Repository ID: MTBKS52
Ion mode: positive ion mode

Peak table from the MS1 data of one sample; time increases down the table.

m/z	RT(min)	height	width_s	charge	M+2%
111.985	6.97	2.3e1	9	-	-
182.988	6.97	1.8e1	5	-	-
114.971	6.97	1.1e1	4	-	-
497.146	6.98	4.6e1	5	-	-
112.017	6.99	3.1e1	4	-	-
169.981	7.00	1.7e1	6	-	-
142.963	7.00	1.2e1	5	-	-
155.002	7.01	3.6e1	5	-	-
557.178	7.03	2.8e1	3	-	-
201.012	7.03	2.0e1	4	-	-
557.171	7.06	2.8e1	12	-	-
112.962	7.06	1.4e1	10	-	-
616.306	7.06	1.3e1	4	-	-
365.143	7.09	5.2e1	3	-	-
715.383	7.09	4.5e1	6	-	-
346.264	7.09	4.5e1	3	-	-
307.094	7.09	3.6e1	5	-	-
603.436	7.09	1.8e1	4	-	-
908.279	7.09	1.4e1	4	-	-
213.155	7.10	4.4e1	10	-	-
311.223	7.10	3.7e1	11	-	-
235.173	7.10	3.6e1	5	-	-
713.211	7.10	2.4e1	4	-	-
133.106	7.10	1.9e1	3	-	-
239.184	7.10	1.6e1	4	-	-
498.153	7.10	1.4e1	3	-	-
682.431	7.10	1.3e1	5	-	-
352.229	7.11	5.1e1	6	-	-
333.096	7.11	2.3e1	4	-	-
257.196	7.12	4.2e1	5	-	-
213.150	7.12	3.3e1	4	-	-
360.278	7.14	5.7e1	11	1	-
498.144	7.14	1.6e1	9	-	-
598.314	7.14	1.3e1	3	-	-
374.297	7.15	3.5e1	10	1	-
1704.919	7.15	1.5e1	5	-	-
1464.001	7.15	1.1e1	9	2	-
497.154	7.15	4.5e1	4	-	-
328.245	7.16	1.4e1	7	-	-
682.444	7.16	1.3e1	4	-	-
